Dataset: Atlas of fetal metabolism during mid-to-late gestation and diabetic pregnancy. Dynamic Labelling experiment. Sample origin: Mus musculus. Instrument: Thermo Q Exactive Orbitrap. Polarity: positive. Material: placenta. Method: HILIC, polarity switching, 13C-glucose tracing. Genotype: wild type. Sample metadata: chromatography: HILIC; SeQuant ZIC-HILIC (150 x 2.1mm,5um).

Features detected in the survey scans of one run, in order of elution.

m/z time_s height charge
460.0336 74 3.0e3 -
201.1230 74 2.8e3 -
148.1118 74 2.7e3 -
405.1986 77 2.4e4 -
421.1722 77 4.9e3 -
200.1642 77 4.6e3 -
170.0810 77 3.1e3 -
177.1272 77 3.0e3 -
216.1224 77 3.0e3 -
192.1380 77 2.8e3 -
272.2577 77 2.8e3 -
296.0508 81 5.2e3 -
421.1983 81 3.7e3 -
518.8994 81 2.9e3 -
167.1177 81 2.8e3 -
168.1129 81 2.4e3 -
486.2793 84 4.4e3 -
146.0809 84 4.1e3 -
134.0711 84 3.5e3 -
139.0864 84 3.4e3 -
212.1113 87 6.6e3 -
327.0773 87 4.2e3 -
212.0799 90 1.2e4 -
144.9819 94 5.6e4 -
212.0848 97 6.4e4 -
383.2166 100 1.0e5 -
140.1067 106 1.3e5 -
84.2844 106 1.3e5 -
141.0908 106 1.3e5 -
71.0833 106 1.1e5 -
91.0547 109 1.0e5 -
111.1169 112 1.1e5 -
90.0658 112 1.1e5 -
87.0627 112 9.4e4 -
83.0608 112 7.4e4 -
647.4579 115 1.2e5 -
169.1222 115 7.9e4 -
186.1235 118 7.1e4 -
210.1486 118 5.8e4 -
104.1073 118 4.6e4 -
211.1327 118 4.2e4 -
383.2166 120 1.2e5 -
122.0965 120 1.1e5 -
130.1589 120 9.7e4 -
313.1750 120 7.4e4 -
212.0827 120 6.2e4 -
815.6959 120 4.3e4 -
98.0968 120 3.2e4 -
202.1435 124 6.2e4 -
158.1174 127 1.2e5 -
227.1273 127 1.0e5 -
86.0969 127 9.4e4 -
154.0861 127 8.3e4 -
116.0707 127 8.3e4 -
166.0861 127 7.9e4 -
167.1065 127 6.7e4 -
156.1018 127 5.3e4 -
132.1019 127 5.2e4 -
210.1123 127 5.1e4 -
228.1228 127 4.6e4 -
104.0531 127 4.1e4 -
226.1432 127 3.9e4 -
126.0913 127 3.7e4 -
199.0962 127 3.3e4 -
198.1124 127 3.0e4 -
160.0966 127 2.8e4 -
138.0913 127 2.6e4 -
172.1158 131 8.6e4 -
141.1133 131 4.5e4 -
112.1081 131 3.1e4 -
112.0760 131 1.9e4 -
174.0582 131 1.9e4 -
88.0761 134 1.2e5 -
90.0917 134 7.4e4 -
221.1695 134 7.3e4 2
423.1819 134 4.7e4 -
445.1638 134 4.4e4 -
190.1071 134 4.4e4 -
150.0581 134 3.3e4 -
212.1085 134 2.5e4 -
292.0350 134 1.6e4 -
187.1263 134 1.6e4 -
838.5583 134 1.1e4 -
133.0317 134 1.0e4 -
326.3772 137 1.2e5 1
112.0873 137 6.1e4 -
198.0523 137 4.6e4 -
302.3047 137 2.9e4 -
151.0963 137 1.8e4 -
124.1121 137 1.7e4 -
124.0505 137 1.2e4 -
171.1203 137 1.0e4 -
143.0394 137 9.9e3 -
108.0810 137 8.5e3 -
747.6059 137 7.3e3 -
174.0217 140 1.1e5 -
143.0813 140 4.3e4 -
340.3566 140 3.4e4 -
131.1178 140 2.0e4 -
172.0602 140 1.9e4 -
243.0871 140 1.8e4 -
215.0764 140 1.1e4 -
131.1623 140 9.4e3 -
720.5870 140 7.3e3 -
112.0508 144 5.6e4 -
105.0337 144 3.6e4 -
134.0810 144 3.1e4 -
256.0744 144 1.9e4 -
180.0689 144 8.2e3 -
203.0482 144 7.5e3 -
136.0616 147 1.1e5 -
208.1540 147 6.2e4 -
312.3252 147 4.9e4 1
509.1835 147 3.2e4 -
180.0652 147 2.0e4 -
402.0693 147 1.5e4 -
127.0865 147 1.3e4 -
113.1185 147 9.4e3 -
190.0495 150 5.7e4 -
124.0869 150 4.3e4 -
360.3614 150 3.5e4 1
262.1026 150 2.9e4 -
342.3719 150 1.5e4 -
168.1493 150 1.0e4 -
155.0812 150 9.2e3 -
117.1023 150 8.5e3 -
144.0653 153 1.1e5 -
130.0862 153 6.7e4 -
247.1072 153 1.6e4 -
277.1177 153 9.4e3 -
90.0553 153 7.4e3 -
225.1204 157 1.6e4 -
123.0491 160 1.0e5 -
103.9558 160 8.9e4 -
121.9663 160 8.5e4 -
127.0501 160 7.7e4 -
112.1163 160 5.5e4 -
125.0706 160 5.2e4 -
123.0476 160 5.1e4 -
123.9642 160 5.0e4 -
105.9541 160 3.7e4 -
112.0759 160 1.6e4 -
113.1186 160 1.5e4 -
370.2324 160 1.2e4 -
112.1251 160 9.0e3 -
114.0663 160 8.7e3 -
195.1379 160 6.4e3 -
154.0496 163 9.4e4 -
136.0390 163 8.4e4 -
119.0604 163 4.5e4 -
120.0657 163 4.0e4 -
80.0499 163 3.1e4 -
346.3096 163 2.7e4 -
220.1324 163 2.6e4 -
113.1093 163 2.5e4 -
154.0972 163 2.4e4 -
96.0447 163 1.9e4 -
166.9747 163 1.3e4 -
244.9322 163 1.2e4 -
164.0816 163 1.0e4 -
145.0688 163 9.7e3 -
162.1121 163 9.2e3 -
433.3301 163 8.4e3 -
112.1081 166 5.1e4 -
102.0552 166 3.2e4 -
112.1175 166 2.0e4 -
167.0924 166 1.5e4 -
382.8757 166 1.2e4 -
97.0400 166 1.1e4 -
227.2003 166 7.8e3 -
244.1327 166 6.9e3 -
420.3180 166 6.8e3 -
258.1694 169 1.1e5 -
170.0921 169 4.5e4 -
161.0918 169 3.0e4 -
252.1085 169 1.4e4 -
110.0715 169 1.3e4 -
102.0374 169 9.3e3 -
284.3304 169 9.3e3 -
262.1431 169 9.0e3 -
329.0042 169 8.0e3 -
254.1069 169 7.0e3 -
148.0424 173 1.0e5 -
205.0638 173 9.1e4 1
267.1332 173 5.2e4 -
250.0928 173 3.6e4 -
314.3407 173 3.2e4 -
129.0658 173 1.7e4 -
139.1228 173 1.6e4 -
159.0762 173 1.3e4 -
130.0650 173 1.3e4 -
187.1438 173 1.1e4 -
223.1073 173 1.1e4 -
208.1330 173 8.9e3 -
224.1274 173 7.1e3 -
285.0973 173 6.7e3 -
206.0478 176 9.0e4 -
212.1052 176 4.5e4 -
147.0762 176 3.2e4 -
128.9535 176 3.1e4 -
